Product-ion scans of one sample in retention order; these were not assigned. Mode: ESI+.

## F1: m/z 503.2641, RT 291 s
107.049,26% 108.052,13% 110.103,9% 125.061,14% 133.101,17% 135.080,100% 161.093,10% 171.029,10% 173.093,22% 178.157,10% 191.109,16% 209.119,88% 255.096,14% 295.245,10% 315.147,11% 348.286,11% 401.250,10% 414.503,10%

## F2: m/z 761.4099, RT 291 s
111.080,58% 115.077,34% 135.084,20% 143.074,12% 173.097,32% 191.109,15% 209.118,100% 210.120,19% 225.158,13% 229.149,10% 231.167,20% 253.143,12% 274.276,20% 323.188,30% 333.173,20% 443.256,14% 455.299,11% 729.443,10%

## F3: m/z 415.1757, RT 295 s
97.104,6% 103.039,39% 135.079,68% 139.020,5% 145.068,10% 157.065,5% 173.096,100% 174.102,11% 211.111,6% 219.098,12% 220.108,6% 230.251,6% 237.114,27% 251.153,6% 269.193,5% 287.131,6% 316.141,6% 377.297,7%

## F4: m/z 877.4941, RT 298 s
111.082,12% 115.074,6% 135.082,10% 173.097,10% 191.106,7% 209.117,100% 210.118,9% 231.158,9% 253.147,5% 325.205,11% 326.204,7% 341.167,4% 763.431,5% 859.494,11%

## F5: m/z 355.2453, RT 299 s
97.048,14% 113.076,11% 124.086,10% 137.097,10% 142.124,12% 161.044,13% 162.098,13% 162.174,15% 171.042,9% 182.125,11% 208.038,11% 209.080,10% 209.166,12% 251.057,12% 278.082,10% 287.247,10% 307.207,21% 355.248,100%

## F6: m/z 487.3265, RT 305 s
97.064,8% 99.082,16% 107.090,10% 108.088,9% 115.075,71% 135.096,15% 193.069,9% 197.039,8% 213.149,9% 231.159,100% 232.161,16% 252.154,9% 309.042,7% 320.019,9% 345.225,19% 355.247,38% 441.313,8% 485.199,8%

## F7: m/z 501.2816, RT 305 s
101.066,10% 107.089,16% 109.106,7% 117.066,8% 125.056,7% 131.055,7% 135.080,100% 147.077,7% 149.061,7% 153.089,8% 161.100,15% 173.103,12% 191.107,20% 209.119,67% 219.089,11% 231.161,23% 253.180,7% 317.085,8%

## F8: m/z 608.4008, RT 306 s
111.083,9% 115.077,72% 116.078,9% 117.092,16% 135.082,16% 135.104,27% 209.117,8% 213.153,15% 217.167,7% 231.160,68% 232.163,16% 247.140,8% 327.065,8% 345.227,100% 355.205,8% 459.303,17% 573.379,18% 574.375,17%

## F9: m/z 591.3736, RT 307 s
99.080,8% 115.074,100% 116.076,8% 117.089,17% 135.102,48% 227.129,10% 228.127,8% 231.159,70% 249.168,24% 269.025,7% 327.217,7% 345.226,76% 346.232,14% 379.211,8% 459.292,27% 460.308,9% 573.352,9% 589.302,9%

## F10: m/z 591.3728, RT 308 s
99.083,11% 115.076,100% 116.080,8% 117.091,18% 135.103,17% 136.106,5% 171.062,4% 173.100,5% 229.157,6% 231.161,53% 335.197,5% 343.084,5% 345.228,52% 346.229,8% 459.293,23% 460.307,12% 549.276,6% 573.362,9%

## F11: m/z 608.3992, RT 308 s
97.064,9% 115.076,100% 115.110,6% 117.096,6% 135.104,36% 151.091,6% 173.093,10% 209.115,7% 213.150,12% 229.144,19% 231.159,98% 232.172,11% 345.231,57% 346.233,17% 423.199,6% 459.299,43% 460.293,8% 573.359,11%

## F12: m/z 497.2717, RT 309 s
115.080,2% 129.054,2% 135.081,5% 151.161,3% 157.055,3% 163.039,2% 173.080,4% 191.107,3% 209.036,2% 261.074,2% 345.023,2% 401.211,3% 412.047,2% 440.233,2% 446.256,2% 479.159,2% 494.561,4% 497.274,100%

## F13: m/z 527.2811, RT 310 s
148.044,4% 149.057,6% 153.020,6% 159.119,6% 160.110,5% 170.999,5% 193.012,5% 193.127,4% 199.105,5% 225.033,4% 257.070,5% 259.153,4% 274.120,6% 327.093,5% 383.207,9% 481.278,13% 487.028,4% 527.285,100%

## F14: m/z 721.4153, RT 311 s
115.076,13% 133.064,4% 135.081,22% 171.101,12% 173.097,30% 174.096,4% 191.108,11% 209.118,100% 210.120,15% 231.160,18% 341.174,5% 439.270,5% 589.337,12%

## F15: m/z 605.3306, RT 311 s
97.067,5% 107.048,5% 115.076,18% 133.066,10% 135.080,64% 136.086,4% 145.067,5% 171.101,22% 173.096,74% 174.095,7% 175.113,8% 191.106,14% 209.116,100% 210.118,10% 285.175,5% 305.154,5% 341.175,5%

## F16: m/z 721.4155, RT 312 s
115.074,10% 133.069,5% 135.082,30% 171.100,9% 173.097,28% 191.107,9% 209.117,100% 210.120,8% 231.158,16% 285.165,5% 339.176,7% 589.339,12% 590.342,5%

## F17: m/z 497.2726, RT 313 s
106.039,9% 113.009,8% 135.080,8% 148.152,8% 149.039,8% 159.032,9% 190.863,9% 200.243,8% 214.106,8% 214.266,9% 251.134,9% 267.021,8% 284.172,7% 353.250,11% 429.051,7% 451.297,8% 455.029,7% 497.274,100%

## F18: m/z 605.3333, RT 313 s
115.075,26% 119.049,14% 133.065,29% 133.096,14% 135.082,70% 171.101,36% 171.133,23% 172.100,18% 173.096,45% 190.172,14% 209.119,100% 221.113,18% 229.143,27% 267.106,16% 281.026,14% 387.262,21% 492.281,14% 496.268,14%

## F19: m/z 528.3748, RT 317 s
111.083,15% 131.084,24% 135.080,14% 167.991,14% 174.095,19% 185.091,14% 191.070,18% 214.157,100% 215.160,18% 236.073,15% 239.134,16% 252.098,16% 269.120,16% 284.054,18% 297.156,19% 351.205,15% 380.186,15% 402.957,16%

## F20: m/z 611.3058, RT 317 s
119.009,13% 119.081,9% 125.100,14% 165.022,9% 173.097,9% 213.110,14% 227.136,17% 235.070,10% 263.174,9% 323.022,9% 423.197,37% 437.222,12% 454.239,9% 481.061,11% 505.039,10% 546.042,9% 609.367,9% 611.301,100%

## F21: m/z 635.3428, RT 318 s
107.048,9% 115.069,9% 116.079,5% 135.081,45% 173.097,34% 207.046,6% 209.116,100% 210.120,9% 231.168,7% 237.115,6% 253.042,6% 311.255,6% 313.269,6% 331.118,6% 355.256,7% 367.184,7% 563.373,8% 617.325,14%

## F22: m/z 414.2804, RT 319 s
159.081,100% 160.087,6% 237.128,57% 238.132,8% 315.174,43% 316.181,9%

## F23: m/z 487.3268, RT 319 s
97.066,19% 105.019,10% 105.033,11% 107.087,17% 115.077,100% 117.091,11% 123.048,13% 161.022,10% 191.179,10% 205.048,10% 231.157,24% 259.153,11% 273.111,12% 319.087,22% 342.996,11% 345.228,38% 427.025,10% 466.278,11%

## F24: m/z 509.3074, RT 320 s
95.089,4% 99.085,7% 103.087,4% 121.105,6% 123.057,5% 135.079,4% 145.054,4% 167.066,4% 185.061,5% 207.111,5% 208.065,5% 219.005,4% 262.101,4% 277.173,4% 279.160,5% 433.293,4% 507.297,10% 509.310,100%

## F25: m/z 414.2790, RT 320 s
125.096,7% 135.086,6% 139.096,6% 143.016,7% 151.111,7% 159.083,74% 160.085,13% 165.009,5% 208.102,8% 237.129,100% 238.137,17% 239.149,7% 252.019,6% 302.086,5% 314.977,7% 315.175,54% 316.177,19% 352.280,6%

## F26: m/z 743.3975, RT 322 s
111.084,2% 131.081,2% 173.097,4% 209.120,12% 235.168,2% 241.028,2% 277.108,2% 285.161,2% 294.276,2% 305.174,2% 328.050,2% 357.223,3% 357.309,8% 367.212,3% 409.165,4% 419.146,2% 739.482,3% 743.395,100%

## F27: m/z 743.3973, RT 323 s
125.094,8% 153.132,7% 181.102,7% 209.119,7% 258.116,7% 297.008,7% 337.182,7% 383.015,9% 386.150,7% 424.248,7% 450.002,7% 482.342,7% 557.009,8% 586.900,10% 589.072,7% 621.043,7% 739.497,7% 743.392,100%

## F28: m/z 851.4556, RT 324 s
135.079,22% 136.090,5% 173.092,7% 209.117,100% 210.119,11% 325.204,11% 399.216,11% 567.284,4%

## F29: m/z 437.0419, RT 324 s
152.061,100% 153.066,28% 170.059,8% 184.032,14% 185.045,13% 200.029,8% 228.095,9% 261.074,15% 278.075,47% 279.077,9% 295.032,10% 297.030,9% 312.034,50% 313.037,11% 314.028,23% 326.036,19% 327.051,9% 437.039,42%

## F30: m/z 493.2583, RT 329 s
106.076,6% 107.050,16% 116.060,4% 135.081,100% 136.007,4% 145.081,5% 169.102,4% 180.036,6% 185.013,5% 191.110,10% 193.117,5% 201.040,5% 207.079,4% 209.120,21% 272.206,4% 325.183,13% 474.021,5%

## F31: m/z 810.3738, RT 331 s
109.100,14% 136.081,14% 155.071,100% 156.077,14% 173.082,44% 225.042,13% 241.107,52% 251.228,13% 259.124,28% 345.153,43% 359.030,14% 367.135,18% 453.161,24% 453.197,13% 557.237,16% 655.039,13% 673.003,13% 750.069,12%

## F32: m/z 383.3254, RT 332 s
107.088,30% 115.077,18% 123.081,28% 129.044,32% 130.088,100% 133.095,18% 136.082,20% 143.094,22% 147.117,30% 181.102,26% 240.135,18% 265.019,18% 305.196,20% 320.297,28% 348.321,20% 365.280,20% 381.259,41% 381.328,32%

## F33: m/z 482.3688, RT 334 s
95.087,14% 115.075,16% 117.073,17% 119.084,14% 157.122,23% 175.084,15% 179.121,14% 209.134,17% 233.101,20% 237.127,100% 238.115,14% 278.216,18% 283.053,13% 286.069,16% 286.179,18% 315.169,17% 345.016,15% 375.029,14%

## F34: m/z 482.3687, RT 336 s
99.988,12% 115.075,19% 116.075,12% 123.084,11% 125.098,12% 142.091,14% 144.089,11% 152.088,12% 165.092,13% 179.080,11% 209.142,12% 213.060,13% 237.129,100% 238.219,16% 247.053,10% 315.181,45% 375.229,10% 464.295,11%

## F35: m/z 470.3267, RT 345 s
155.010,5% 187.152,6% 203.145,16% 297.186,8% 299.256,27% 353.248,100% 354.247,29% 379.307,5%

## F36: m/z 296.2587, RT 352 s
105.069,29% 107.087,49% 109.100,60% 110.871,25% 119.087,39% 121.099,48% 133.103,45% 135.119,26% 145.100,44% 147.122,22% 159.117,25% 161.128,22% 219.175,45% 220.175,34% 226.215,35% 228.216,41% 266.997,21% 296.262,100%

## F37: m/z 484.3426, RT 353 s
132.100,6% 155.074,9% 161.133,6% 191.147,9% 192.150,5% 203.142,17% 225.097,5% 237.132,7% 297.188,9% 313.273,5% 353.250,100% 354.255,42% 355.259,10%

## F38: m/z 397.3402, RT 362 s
107.086,14% 112.106,4% 121.116,5% 123.079,5% 129.101,19% 130.088,12% 147.114,7% 153.046,5% 163.114,9% 233.229,4% 251.227,5% 296.296,35% 297.292,14% 336.322,4% 361.330,5% 379.315,100% 380.316,26% 381.317,11%

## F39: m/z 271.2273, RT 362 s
97.102,11% 142.130,12% 143.084,12% 153.086,12% 157.109,15% 158.192,19% 162.139,12% 163.145,13% 173.100,12% 174.133,10% 178.058,14% 186.220,10% 189.132,12% 216.144,12% 231.210,11% 235.168,10% 243.089,100% 244.093,13%

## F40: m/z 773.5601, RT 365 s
99.086,12% 115.073,19% 117.090,100% 118.096,11% 135.080,11% 135.106,15% 155.068,42% 173.078,11% 175.133,35% 209.118,21% 233.180,36% 293.232,10% 299.034,13% 319.206,10% 379.015,10% 467.707,10% 481.426,11% 603.519,14%

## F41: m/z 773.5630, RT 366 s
102.100,10% 117.091,100% 155.076,18% 175.132,22% 193.051,10% 193.124,11% 219.101,14% 219.134,11% 233.176,57% 245.045,10% 274.155,10% 337.192,10% 345.212,10% 365.132,10% 409.081,11% 449.480,10% 603.553,12% 756.627,11%

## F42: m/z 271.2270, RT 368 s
95.083,94% 110.063,76% 119.084,73% 135.078,55% 137.099,61% 141.065,57% 145.099,100% 147.111,70% 148.114,74% 149.100,97% 157.101,91% 169.106,82% 187.143,79% 207.103,66% 225.160,62% 239.060,54% 253.230,61% 269.117,55%

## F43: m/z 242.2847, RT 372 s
97.061,2% 109.098,6% 116.964,7% 119.089,5% 121.099,11% 155.060,8% 156.087,8% 158.108,7% 158.155,7% 159.156,6% 203.183,6% 209.951,3% 228.190,5% 230.998,10% 242.285,100%

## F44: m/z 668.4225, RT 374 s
121.011,10% 137.009,10% 187.108,13% 236.208,13% 242.287,32% 243.288,15% 264.197,27% 282.205,19% 323.233,10% 327.287,12% 333.218,10% 351.221,11% 402.232,12% 420.248,31% 438.253,13% 540.001,11% 622.029,100% 623.036,10%

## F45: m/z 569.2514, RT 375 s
152.059,8% 155.071,100% 156.070,13% 170.063,5% 173.081,10% 209.120,5% 221.110,6% 241.111,15% 242.284,98% 243.289,13% 259.120,6% 283.203,5% 285.100,7% 293.204,13% 351.159,5% 515.255,5% 548.353,7% 567.314,10%

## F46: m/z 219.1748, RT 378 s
109.099,19% 119.087,59% 120.992,18% 129.069,24% 131.091,17% 133.102,18% 133.148,23% 135.079,47% 136.020,22% 138.114,17% 145.068,24% 147.119,20% 148.120,16% 161.098,37% 174.103,17% 202.125,41% 203.139,67% 219.177,100%

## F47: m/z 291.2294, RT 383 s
118.995,27% 121.013,89% 137.008,82% 138.007,24% 139.005,52% 150.060,18% 153.004,96% 155.016,49% 156.997,53% 171.012,100% 172.012,22% 173.008,17% 183.093,24% 184.161,19% 188.113,17% 200.121,19% 237.121,17% 291.228,21%

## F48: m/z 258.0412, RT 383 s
95.081,14% 101.060,8% 102.093,11% 113.098,10% 117.072,12% 133.051,25% 135.119,13% 139.057,12% 143.091,9% 149.046,100% 149.131,12% 150.044,12% 167.058,28% 168.058,10% 173.162,10% 184.099,38% 193.151,11% 247.110,9%

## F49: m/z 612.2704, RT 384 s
105.054,5% 155.070,100% 156.074,14% 173.081,26% 207.138,5% 219.004,5% 231.156,7% 241.107,25% 243.290,5% 253.192,8% 259.115,10% 295.168,5% 327.143,17% 335.209,5% 345.150,16% 429.734,5% 432.188,6% 551.053,6%

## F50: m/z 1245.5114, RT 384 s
95.084,5% 155.072,13% 173.082,7% 237.029,4% 241.102,4% 243.101,4% 255.165,4% 260.116,6% 327.143,9% 345.146,10% 517.214,4% 539.204,4% 558.217,3% 559.210,4% 801.092,4% 824.264,4% 1161.556,4% 1245.503,100%

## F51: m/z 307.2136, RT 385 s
108.058,18% 121.013,73% 122.018,26% 131.087,18% 137.010,79% 139.002,17% 153.004,49% 155.018,45% 164.014,14% 167.974,27% 169.975,21% 171.013,100% 177.119,16% 228.048,17% 249.186,14% 259.199,15% 270.015,20% 304.983,40%

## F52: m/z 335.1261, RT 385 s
95.087,11% 105.069,18% 139.018,11% 145.061,29% 151.129,13% 167.997,13% 173.012,13% 181.064,20% 193.084,21% 194.118,16% 195.082,11% 198.142,11% 223.111,100% 224.124,25% 254.196,15% 302.161,12% 317.173,12% 335.130,11%

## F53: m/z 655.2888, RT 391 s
155.071,100% 156.073,16% 157.121,6% 173.080,18% 241.107,29% 242.117,7% 259.116,21% 327.145,9% 345.153,14% 345.186,6% 401.208,6% 403.235,5% 553.311,16% 554.308,9% 637.477,5% 652.419,8% 653.432,10% 653.503,15%

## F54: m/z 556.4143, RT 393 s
100.113,11% 161.096,4% 177.127,10% 203.144,8% 217.158,15% 267.138,23% 281.190,9% 295.201,4% 307.204,25% 308.204,4% 323.201,16% 379.262,5% 401.249,14% 402.247,7% 457.311,100% 458.318,36% 459.310,5%

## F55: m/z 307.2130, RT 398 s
118.997,25% 119.997,11% 120.984,12% 121.013,79% 122.011,12% 136.969,15% 137.007,63% 138.038,11% 139.003,18% 153.003,100% 155.019,76% 156.022,18% 157.001,11% 161.101,11% 167.995,12% 171.013,96% 173.014,22% 177.132,12%

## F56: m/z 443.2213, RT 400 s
100.040,16% 109.066,5% 119.060,26% 127.150,13% 142.054,5% 155.017,100% 156.020,14% 184.040,12% 205.123,6% 210.058,13% 228.072,12% 254.180,7% 272.061,92% 273.061,13% 315.249,5% 382.205,16% 427.298,13% 441.264,22%

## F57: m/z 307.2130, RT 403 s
105.034,10% 121.014,58% 123.985,10% 135.115,12% 137.009,100% 138.010,14% 153.005,56% 154.005,15% 155.018,76% 161.059,11% 171.013,83% 173.015,13% 189.029,9% 205.110,22% 223.115,9% 239.112,13% 305.158,9% 305.294,31%

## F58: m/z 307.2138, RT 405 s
118.997,15% 121.013,44% 123.012,9% 123.118,9% 137.009,100% 139.028,12% 153.004,54% 155.022,30% 156.994,9% 159.120,11% 167.084,11% 171.014,78% 172.012,10% 205.108,24% 221.104,19% 239.123,15% 287.206,13% 305.301,61%

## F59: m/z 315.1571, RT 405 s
95.081,45% 115.056,55% 147.003,49% 149.132,52% 163.152,45% 167.082,43% 169.103,57% 170.984,49% 185.127,49% 193.143,49% 197.089,58% 201.089,45% 203.182,43% 218.154,52% 227.043,52% 229.176,45% 245.081,100% 255.094,50%

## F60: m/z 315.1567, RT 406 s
95.049,17% 101.044,17% 105.068,16% 106.070,16% 113.098,31% 117.075,17% 123.118,17% 155.109,17% 162.096,17% 165.977,19% 166.988,21% 192.086,16% 211.144,19% 233.087,21% 245.076,100% 246.080,19% 296.328,78% 298.182,23%

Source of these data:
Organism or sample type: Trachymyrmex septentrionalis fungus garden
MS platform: maXis
Study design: Fungus garden extracts from Trachymyrmex septentrionalis ant colonies were profiled by LC-MS/MS to test an ion identity networking workflow. The design is observational across colonies, with methanol blanks and a standard mix.
This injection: method: reverse phase C18, ESI positive, maXis Q-TOF; latitude and longitude as deposited: 33.01 N, 81.90 W; extract: dichloromethane-methanol 2:1; material: fungus garden
Study: IIN - Fungus-growing T. septentrionalis Gardens Extracts LC-MS/MS
